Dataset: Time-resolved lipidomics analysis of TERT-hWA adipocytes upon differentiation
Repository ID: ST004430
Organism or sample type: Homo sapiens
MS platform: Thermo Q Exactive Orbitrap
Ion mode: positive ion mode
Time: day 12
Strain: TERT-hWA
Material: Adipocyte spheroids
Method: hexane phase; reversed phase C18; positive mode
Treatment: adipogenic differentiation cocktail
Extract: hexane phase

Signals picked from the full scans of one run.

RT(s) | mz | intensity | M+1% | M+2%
1102 | 283.190 | 6.8e4 | - | -
1102 | 313.235 | 6.8e4 | - | -
1105 | 889.667 | 2.6e5 | 65 | -
1105 | 929.836 | 1.7e5 | - | -
1105 | 914.817 | 1.2e5 | 62 | -
1105 | 801.673 | 9.4e4 | - | -
1105 | 363.252 | 8.4e4 | - | -
1105 | 370.128 | 7.8e4 | - | -
1105 | 644.495 | 7.2e4 | - | -
1108 | 692.835 | 1.9e5 | - | -
1108 | 928.832 | 1.8e5 | - | -
1108 | 319.224 | 1.1e5 | - | -
1108 | 931.758 | 7.7e4 | - | -
1108 | 271.227 | 7.1e4 | - | -
1108 | 901.804 | 7.0e4 | - | -
1108 | 300.217 | 6.0e4 | - | -
1108 | 269.175 | 5.9e4 | - | -
1108 | 319.284 | 5.1e4 | - | -
1110 | 702.864 | 1.9e5 | - | -
1110 | 949.803 | 1.3e5 | - | -
1110 | 761.605 | 1.1e5 | - | -
1110 | 315.253 | 8.9e4 | - | -
1110 | 497.425 | 8.4e4 | - | -
1113 | 882.753 | 2.0e5 | 61 | -
1113 | 941.700 | 2.0e5 | 62 | -
1113 | 462.147 | 7.7e4 | - | -
1113 | 573.850 | 7.4e4 | - | -
1113 | 719.854 | 7.0e4 | - | -
1113 | 446.888 | 5.8e4 | - | -
1116 | 344.104 | 9.3e4 | - | -
1116 | 838.838 | 8.6e4 | - | -
1116 | 332.279 | 8.4e4 | - | -
1116 | 431.917 | 8.0e4 | - | -
1116 | 261.242 | 6.2e4 | - | -
1116 | 284.993 | 6.0e4 | - | -
1116 | 268.175 | 5.6e4 | - | -
1118 | 887.711 | 7.3e4 | - | -
1118 | 295.212 | 5.8e4 | - | -
1118 | 260.194 | 5.8e4 | - | -
1121 | 982.728 | 2.9e5 | 79 | -
1121 | 908.769 | 1.4e5 | 76 | -
1121 | 978.848 | 1.4e5 | - | -
1121 | 257.136 | 1.1e5 | - | -
1121 | 755.696 | 1.1e5 | - | -
1121 | 769.633 | 1.0e5 | - | -
1121 | 264.928 | 6.3e4 | - | -
1121 | 267.158 | 6.1e4 | - | -
1121 | 262.165 | 5.5e4 | - | -
1124 | 492.405 | 3.1e5 | - | -
1124 | 358.201 | 2.4e5 | 35 | -
1124 | 356.279 | 8.0e4 | - | -
1124 | 469.393 | 7.4e4 | - | -
1124 | 352.248 | 7.0e4 | - | -
1124 | 270.978 | 5.7e4 | - | -
1124 | 251.127 | 5.5e4 | - | -
1124 | 269.136 | 5.2e4 | - | -
1126 | 577.539 | 9.6e4 | - | -
1126 | 750.794 | 8.4e4 | - | -
1126 | 366.264 | 7.0e4 | - | -
1126 | 281.165 | 6.2e4 | - | -
1126 | 372.136 | 6.2e4 | - | -
1126 | 752.789 | 5.7e4 | - | -
1129 | 556.860 | 3.2e5 | - | -
1129 | 437.875 | 1.3e5 | - | -
1129 | 369.888 | 1.2e5 | - | -
1129 | 795.649 | 1.0e5 | - | -
1129 | 251.000 | 1.0e5 | - | -
1129 | 386.152 | 8.8e4 | - | -
1129 | 414.183 | 8.1e4 | - | -
1129 | 626.845 | 8.1e4 | - | -
1129 | 256.850 | 7.0e4 | - | -
1129 | 626.237 | 6.7e4 | - | -
1129 | 465.377 | 6.1e4 | - | -
1129 | 276.878 | 5.8e4 | - | -
1129 | 272.941 | 5.6e4 | - | -
1129 | 402.824 | 5.5e4 | - | -
1132 | 1077.695 | 3.0e5 | 75 | -
1132 | 284.910 | 2.4e5 | - | -
1132 | 1100.771 | 2.3e5 | 74 | -
1132 | 478.389 | 2.0e5 | 36 | -
1132 | 299.110 | 1.8e5 | - | -
1132 | 946.784 | 1.5e5 | 76 | -
1132 | 490.869 | 1.4e5 | - | -
1132 | 559.518 | 8.8e4 | - | -
1132 | 301.900 | 8.3e4 | - | -
1132 | 286.907 | 7.8e4 | - | -
1132 | 879.677 | 7.6e4 | - | -
1132 | 504.361 | 7.5e4 | - | -
1132 | 638.656 | 6.9e4 | - | -
1132 | 422.326 | 6.7e4 | - | -
1132 | 974.812 | 6.6e4 | - | -
1135 | 324.217 | 4.0e5 | 20 | -
1135 | 335.125 | 3.8e5 | 21 | -
1135 | 943.715 | 3.6e5 | 67 | 29
1135 | 863.710 | 3.2e5 | 63 | -
1135 | 383.204 | 3.0e5 | - | -
1135 | 330.219 | 2.6e5 | 20 | -
1135 | 576.535 | 2.3e5 | - | -
1135 | 950.817 | 2.2e5 | 60 | -
1135 | 429.240 | 2.2e5 | - | -
1135 | 410.856 | 2.1e5 | - | -
1135 | 569.433 | 2.0e5 | 44 | -
1135 | 379.916 | 2.0e5 | - | -
1135 | 478.844 | 1.8e5 | - | -
1135 | 342.869 | 1.6e5 | - | -
1135 | 546.831 | 1.6e5 | - | -
1135 | 801.638 | 1.6e5 | - | -
1135 | 311.929 | 1.4e5 | - | -
1135 | 255.059 | 1.4e5 | - | -
1135 | 441.298 | 1.3e5 | - | -
1135 | 414.313 | 1.3e5 | - | -
1135 | 515.892 | 1.3e5 | - | -
1135 | 393.298 | 1.2e5 | - | -
1135 | 548.828 | 1.0e5 | - | -
1135 | 317.115 | 1.0e5 | - | -
1135 | 351.099 | 9.5e4 | - | -
1135 | 553.459 | 9.3e4 | - | -
1135 | 587.549 | 8.3e4 | - | -
1135 | 274.881 | 8.3e4 | - | -
1135 | 378.900 | 8.2e4 | - | -
1135 | 425.215 | 8.0e4 | - | -
1135 | 281.173 | 7.7e4 | - | -
1135 | 684.803 | 6.9e4 | - | -
1135 | 261.110 | 6.9e4 | - | -
1137 | 731.598 | 2.9e5 | 61 | -
1137 | 354.894 | 2.0e5 | - | -
1137 | 422.882 | 1.8e5 | - | -
1137 | 447.904 | 1.7e5 | - | -
1137 | 331.202 | 1.5e5 | - | -
1137 | 275.258 | 1.4e5 | - | -
1137 | 770.852 | 1.4e5 | - | -
1137 | 614.819 | 1.2e5 | - | -
1137 | 309.204 | 1.1e5 | - | -
1137 | 480.841 | 1.1e5 | - | -
1137 | 505.863 | 1.1e5 | - | -
1137 | 682.806 | 1.1e5 | - | -
1137 | 344.866 | 1.1e5 | - | -
1137 | 493.409 | 1.0e5 | - | -
1137 | 260.186 | 9.9e4 | - | -
1137 | 828.810 | 9.4e4 | - | -
1137 | 685.435 | 9.1e4 | - | -
1137 | 380.279 | 8.3e4 | - | -
1137 | 616.816 | 7.9e4 | - | -
1137 | 340.929 | 6.8e4 | - | -
1137 | 299.258 | 5.9e4 | - | -
1140 | 583.879 | 1.5e5 | - | -
1140 | 288.955 | 1.3e5 | - | -
1140 | 314.196 | 1.0e5 | - | -
1140 | 433.332 | 8.4e4 | - | -
1140 | 694.834 | 6.1e4 | - | -
1140 | 478.178 | 5.1e4 | - | -
1143 | 1128.803 | 2.0e5 | 81 | -
1143 | 754.692 | 1.9e5 | - | -
1143 | 335.221 | 6.8e4 | - | -
1143 | 368.425 | 6.8e4 | - | -
1143 | 276.119 | 5.7e4 | - | -
1143 | 563.369 | 5.4e4 | - | -
1145 | 962.837 | 2.5e5 | 75 | -
1145 | 936.689 | 2.1e5 | - | -
1145 | 980.858 | 1.7e5 | - | -
1145 | 954.842 | 1.5e5 | - | -
1145 | 265.216 | 1.1e5 | - | -
1145 | 252.181 | 6.4e4 | - | -
1145 | 400.233 | 5.8e4 | - | -
1148 | 987.680 | 4.0e5 | 60 | -
1148 | 1055.670 | 3.3e5 | - | -
1148 | 829.727 | 2.9e5 | - | -
1148 | 911.673 | 2.1e5 | - | -
1148 | 1123.653 | 1.8e5 | - | -
1148 | 910.784 | 1.6e5 | 73 | -
1148 | 851.622 | 1.6e5 | - | -
1148 | 351.330 | 8.9e4 | - | -
1148 | 628.500 | 7.0e4 | - | -
1151 | 457.277 | 1.5e5 | - | -
1151 | 269.174 | 8.6e4 | - | -
1156 | 1097.647 | 1.7e5 | - | -
1156 | 290.284 | 1.4e5 | - | -
1159 | 925.787 | 4.1e5 | - | -
1159 | 936.818 | 3.6e5 | 83 | -
1159 | 328.358 | 1.5e5 | - | -
1161 | 821.002 | 4.1e5 | - | -
1161 | 951.639 | 2.2e5 | - | -
1161 | 577.519 | 2.1e5 | - | -
1161 | 309.227 | 1.5e5 | - | -
1161 | 319.284 | 1.3e5 | - | -
1161 | 283.226 | 1.0e5 | - | -
1161 | 300.253 | 6.8e4 | - | -
1161 | 283.175 | 6.0e4 | - | -
1164 | 910.668 | 2.8e5 | - | -
1164 | 291.253 | 2.1e5 | - | -
1164 | 300.290 | 1.9e5 | - | -
1164 | 1019.621 | 1.8e5 | - | -
1164 | 527.435 | 1.3e5 | - | -
1167 | 700.630 | 2.6e5 | - | -
1167 | 395.356 | 1.8e5 | - | -
1167 | 352.306 | 1.1e5 | - | -
1170 | 777.698 | 2.9e5 | - | -
1170 | 920.702 | 2.6e5 | - | -
1170 | 935.649 | 1.8e5 | - | -
1170 | 583.514 | 1.5e5 | - | -
